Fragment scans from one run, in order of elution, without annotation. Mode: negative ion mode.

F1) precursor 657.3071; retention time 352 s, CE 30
657.3003 100
639.3445 42

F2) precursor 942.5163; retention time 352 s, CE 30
942.5189 100

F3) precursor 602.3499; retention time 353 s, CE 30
602.3589 100
572.3387 24
584.3513 4
558.3355 3

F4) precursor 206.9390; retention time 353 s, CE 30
122.9665 100
122.9542 36
166.9451 32
82.9732 26
100.9728 8

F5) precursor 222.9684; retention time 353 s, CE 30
59.0143 100

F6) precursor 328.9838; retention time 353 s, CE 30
141.0184 100
59.0141 70
206.9360 26
246.9850 17
244.8950 16
202.9925 14
288.8822 10
288.8972 10
222.9259 6
204.9134 6
182.9261 5
178.9302 5
222.9085 5

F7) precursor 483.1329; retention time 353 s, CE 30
400.8668 100
341.1086 23
141.0173 14
294.9038 11
363.0890 5

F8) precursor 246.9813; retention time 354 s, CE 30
59.0149 100
242.8593 4

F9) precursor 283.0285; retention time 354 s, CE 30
59.0142 100
201.0225 39
157.0343 24
119.0167 5

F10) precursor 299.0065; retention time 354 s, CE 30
217.0046 100
173.0146 82
59.0143 82
156.9885 36

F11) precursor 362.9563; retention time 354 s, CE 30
198.9535 100
262.9490 68
199.0012 53
141.0182 30
59.0130 19
117.0044 18

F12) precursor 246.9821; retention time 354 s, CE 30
59.0147 100
141.0172 4

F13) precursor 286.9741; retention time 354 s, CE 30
59.0142 100
99.0053 10
186.9571 5

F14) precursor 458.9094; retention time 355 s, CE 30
294.9037 100
376.9099 26

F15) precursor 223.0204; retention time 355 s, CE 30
59.0154 100

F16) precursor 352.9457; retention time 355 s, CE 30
188.9404 100
270.9411 5

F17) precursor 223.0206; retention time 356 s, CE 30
59.0147 100

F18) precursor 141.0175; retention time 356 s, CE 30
59.0156 100

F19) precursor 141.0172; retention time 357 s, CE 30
59.0155 100

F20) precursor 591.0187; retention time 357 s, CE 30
141.0169 100
223.0204 50
345.0144 33
263.0105 28
305.0265 27
59.0136 13
387.0300 11
328.9884 10
506.8432 6

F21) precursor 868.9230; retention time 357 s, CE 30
704.9253 100
622.9154 56
786.9360 37
786.9098 19
141.0191 16
540.9120 13

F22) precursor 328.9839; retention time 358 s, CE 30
141.0183 100
59.0151 59
164.9788 7
246.9821 5

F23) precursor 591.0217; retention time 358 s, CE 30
141.0173 100
223.0190 42
263.0140 20
305.0201 18
345.0174 17
246.9811 6

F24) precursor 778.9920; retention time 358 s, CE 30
532.9833 100
410.9865 86
614.9968 80
450.9760 51
492.9853 22
696.9855 16
368.9784 14
328.9829 13
574.9816 8
141.0166 4
286.9708 4

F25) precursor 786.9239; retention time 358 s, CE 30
622.9187 100
540.9109 41
704.9194 24
458.9109 15
141.0160 14
704.9024 7
622.9608 6

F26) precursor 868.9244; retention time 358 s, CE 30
704.9137 100
622.9164 61
786.9254 51
704.9409 38
141.0151 26
786.8956 15
540.9125 11
598.9537 6
458.9142 5
59.0152 4

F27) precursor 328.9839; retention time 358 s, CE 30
141.0170 100
59.0141 59
164.9778 6
246.9827 5

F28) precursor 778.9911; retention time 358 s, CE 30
532.9855 100
410.9881 69
614.9911 60
450.9803 41
492.9899 24
574.9965 12
368.9723 12
328.9846 11
696.9896 9

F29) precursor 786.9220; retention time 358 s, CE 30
622.9166 100
540.9136 48
704.9144 34
141.0171 12
458.9082 8

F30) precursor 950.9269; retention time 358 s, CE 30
786.9280 100
868.9360 94
704.9177 42
141.0166 22
622.9290 13
540.9242 8
869.0259 6

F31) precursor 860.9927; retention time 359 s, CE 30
614.9885 100
696.9872 91
532.9874 60
410.9815 26
574.9980 25
778.9791 20
656.9985 14
141.0180 9
779.0110 8
450.9823 7
492.9950 6

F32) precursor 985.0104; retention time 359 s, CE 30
739.0032 100
821.0083 78
656.9988 50
574.9932 22
903.0184 15
492.9898 5
902.9823 5
410.9901 5

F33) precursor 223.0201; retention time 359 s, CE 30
59.0155 100

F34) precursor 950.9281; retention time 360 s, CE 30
786.9268 100
868.9344 81
141.0175 40
704.9215 38
622.9079 6
540.9266 4

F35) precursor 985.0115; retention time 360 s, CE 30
739.0063 100
821.0157 73
657.0009 65
574.9965 19
903.0151 19
492.9944 8
410.9897 6

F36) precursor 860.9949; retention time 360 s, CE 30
614.9867 100
696.9940 93
532.9841 56
778.9844 31
410.9856 29
574.9966 16
141.0193 9
328.9811 9
450.9781 7
492.9832 7
493.0019 6
516.9636 6
451.0000 6
656.9827 5

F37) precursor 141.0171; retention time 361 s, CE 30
59.0155 100

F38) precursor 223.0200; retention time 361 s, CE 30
59.0148 100

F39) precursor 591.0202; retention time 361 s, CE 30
141.0162 100
223.0196 37
263.0127 26
345.0150 22
305.0217 21

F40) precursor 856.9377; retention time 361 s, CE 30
141.0167 100
630.9602 16
652.9448 15
794.9667 13
223.0238 11
59.0145 9
365.0345 9
712.9904 9
588.9504 8
734.9562 6
712.9719 5
384.9599 5
548.9611 5
447.0357 4

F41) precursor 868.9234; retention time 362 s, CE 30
704.9170 100
786.9260 57
622.9168 44
141.0149 27
540.9106 10
786.9792 5

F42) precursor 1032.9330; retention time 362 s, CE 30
950.9320 100
868.9335 84
141.0179 21
786.8967 15
1032.9399 15
786.9477 12
704.9144 10
786.9283 6
909.9103 4

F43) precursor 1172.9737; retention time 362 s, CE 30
1090.9858 100
1008.9813 92
926.9654 34
844.9661 21
1172.9639 11
141.0177 7
762.9594 7

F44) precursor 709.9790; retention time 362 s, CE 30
141.0167 100
704.9211 25
59.0140 17
622.9208 11
540.9163 5
680.9467 5

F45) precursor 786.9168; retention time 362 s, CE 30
622.9175 100
540.9152 41
704.9203 38
141.0177 14
458.9091 9

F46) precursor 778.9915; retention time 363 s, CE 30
410.9931 100
532.9875 91
614.9920 80
450.9796 41
492.9958 35
575.0067 26
368.9843 23
328.9888 20
697.0173 7
450.9547 5
696.9886 5
141.0199 4

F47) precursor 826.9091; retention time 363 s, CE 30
662.9089 100
638.9425 68
744.9066 62
580.9144 32
682.9567 30
662.9316 27
683.0245 23
141.0163 21
601.0056 18
556.9537 17
622.9088 17
598.9521 17
516.9416 14
436.9475 13

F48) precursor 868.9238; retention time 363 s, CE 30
704.9238 100
786.9236 46
622.9214 40
141.0194 24
540.9136 10
786.8828 4
223.0256 4

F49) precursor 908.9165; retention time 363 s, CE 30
744.9094 100
826.9214 73
786.9304 48
720.9763 34
802.9633 33
764.9633 30
580.9058 29
662.9217 26
826.8967 25
141.0166 23
662.9481 20
638.9615 17
600.9415 14
764.0136 14

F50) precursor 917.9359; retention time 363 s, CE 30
141.0178 100
672.0237 21
754.0134 15
656.9926 14
753.9889 11
671.9718 7
59.0153 7
753.8494 6

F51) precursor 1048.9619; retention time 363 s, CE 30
884.9676 100
1048.9647 79
966.9478 42
802.9586 38
141.0143 15
762.9570 14
720.9458 11
802.9298 10
966.9755 8
638.9395 6

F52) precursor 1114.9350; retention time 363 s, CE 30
1032.9343 100
1114.9330 62
950.9366 54
950.9833 27
868.9243 17
950.8854 15
1033.0017 14
141.0201 12
1052.5161 10
786.9124 6
704.9291 6
868.9479 4

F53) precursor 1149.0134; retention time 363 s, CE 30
821.0091 100
984.9960 99
985.0338 96
903.0228 88
902.9891 59
1067.0381 43
739.0269 33
1066.9883 28
141.0177 26
656.9926 22

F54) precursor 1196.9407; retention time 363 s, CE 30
1196.9548 100
1114.9628 89
1114.9232 71
1032.9167 61
1032.9564 13
950.9350 13
141.0173 6
59.0126 4

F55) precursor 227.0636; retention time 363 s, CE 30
59.0141 100
127.0524 12
145.0623 11
128.0367 6
109.0415 5
99.0035 5
56.9956 4

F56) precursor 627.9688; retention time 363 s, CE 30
141.0154 100
622.9150 86
540.9213 21
59.0135 20
622.8890 14
623.9179 12
223.0229 10
401.8812 10
328.9818 9
458.9207 8
299.0060 7
300.0071 5
300.0217 5
540.9061 4

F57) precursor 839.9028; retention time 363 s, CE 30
141.0181 100
510.9915 17
59.0125 7

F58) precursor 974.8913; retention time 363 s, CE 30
810.8831 100
892.8965 92
141.0170 47
974.9028 31
728.8984 29
892.9203 27
892.8663 24
810.9083 10
728.8719 10
59.0137 6

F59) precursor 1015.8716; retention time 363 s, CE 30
851.8884 100
141.0137 37
933.8243 31
933.8714 31
933.9293 21
933.8950 10
41.9423 7

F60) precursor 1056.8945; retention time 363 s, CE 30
892.8689 100
974.8870 91
1056.8920 52
974.9256 44
141.0072 22
892.9323 20
646.8777 17
1015.9064 16
974.8622 13
974.8123 10
934.3990 5

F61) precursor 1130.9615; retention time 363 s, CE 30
1130.9777 100
1048.9735 96

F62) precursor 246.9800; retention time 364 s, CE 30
59.0151 100

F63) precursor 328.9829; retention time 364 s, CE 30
141.0171 100
59.0140 56
164.9777 10
246.9806 6

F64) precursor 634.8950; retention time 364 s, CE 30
328.9844 100
410.9879 81
141.0172 12
246.9806 9
306.9929 8
388.9919 7
305.0202 6

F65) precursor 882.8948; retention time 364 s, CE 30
800.7704 100
141.0198 59
800.7949 33
800.7423 29
718.7789 8

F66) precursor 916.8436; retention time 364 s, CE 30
834.8480 100
141.0180 35
752.8628 35
752.8351 22
670.8324 4

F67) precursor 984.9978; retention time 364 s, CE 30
656.9914 100
738.9866 74
902.9347 51
820.9661 44
821.0269 29
821.0029 15
141.0178 12

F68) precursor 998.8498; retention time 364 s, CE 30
916.8563 100
141.0182 49
834.8728 39
998.8422 29
834.8282 7

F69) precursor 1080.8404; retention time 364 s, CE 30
998.8467 100
1080.8265 30

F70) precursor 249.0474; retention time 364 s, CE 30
59.0145 100
167.0415 20

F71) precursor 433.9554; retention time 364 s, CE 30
269.9565 100
187.9706 5

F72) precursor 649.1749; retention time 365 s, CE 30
649.1726 100
566.9410 17
484.9356 12
522.8550 11
440.8661 10
522.8918 10
484.8506 8
400.8652 7
604.8491 5
482.8704 5
141.0211 4
460.9278 3
402.8724 3
485.1148 2

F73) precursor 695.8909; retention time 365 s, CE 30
613.7993 100
141.0144 36
613.8434 34

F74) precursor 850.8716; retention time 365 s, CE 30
768.8829 100
768.8452 45
744.9269 27
686.8785 26
662.8890 25
141.0190 12
673.8198 9

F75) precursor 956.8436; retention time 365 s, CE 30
874.8536 100
141.0190 40

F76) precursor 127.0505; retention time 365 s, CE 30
59.0149 100

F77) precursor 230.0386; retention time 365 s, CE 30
61.9894 100
122.9654 70
151.0146 62
82.9778 52
168.0452 33

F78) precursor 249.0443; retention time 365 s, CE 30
59.0136 100
167.0424 16
150.0143 13
99.0045 8

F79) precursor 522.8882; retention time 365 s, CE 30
334.9001 100
400.8707 91
378.9707 28
440.8630 16
398.8897 11
416.8883 9
294.9051 8
398.8673 5
378.9450 5

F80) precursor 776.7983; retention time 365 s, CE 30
612.8083 100
694.8071 98
776.8063 37
141.0209 16
559.8315 16
694.8296 13
612.8475 8
694.7746 4
590.9080 4

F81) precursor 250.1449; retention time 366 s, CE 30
250.1475 100
168.0443 23
122.9693 12
59.0153 8
218.1180 5

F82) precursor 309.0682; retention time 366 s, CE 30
145.0593 100
141.0156 77
59.0140 55
127.0499 12
167.0437 7
144.9821 5
128.0375 4

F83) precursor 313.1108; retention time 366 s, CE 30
188.9386 100
167.0394 34
145.0636 28
167.0490 22
162.9593 18
272.8987 17
255.9833 17
127.0505 16
228.9217 14
273.0076 12
207.0306 8
150.0246 6
59.0143 6
190.9374 5

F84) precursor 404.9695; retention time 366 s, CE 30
240.9627 100
159.0139 83
141.0182 48
158.9654 23
59.0156 12
241.0056 11

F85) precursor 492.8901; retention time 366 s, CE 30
246.9850 100
328.9853 31

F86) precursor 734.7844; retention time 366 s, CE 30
734.7769 100
546.8311 55
652.7915 34

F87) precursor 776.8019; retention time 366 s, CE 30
612.8043 100
694.7872 57
694.7770 28
590.9234 26
559.8203 25
546.8508 25
694.8058 14

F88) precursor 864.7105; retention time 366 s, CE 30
771.7878 100

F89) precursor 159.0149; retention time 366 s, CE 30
59.0150 100

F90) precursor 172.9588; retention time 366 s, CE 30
136.9369 100
154.9464 17
76.9664 15

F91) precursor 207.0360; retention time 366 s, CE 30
150.0175 100
82.9746 49
167.0418 48
59.9845 36
127.0522 26
72.9913 26
122.9683 26
56.9970 21
100.9744 19
74.0258 4

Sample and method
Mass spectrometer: ABI Sciex 6600 TripleTOF
Run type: pooled QC
Method: HILIC, negative mode
Sample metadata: sample source: holobiont; chromatography: HILIC; ACQUITY UPLC BEH Amide (100 x 2.1mm,1.7um); material: Holobiont
Study: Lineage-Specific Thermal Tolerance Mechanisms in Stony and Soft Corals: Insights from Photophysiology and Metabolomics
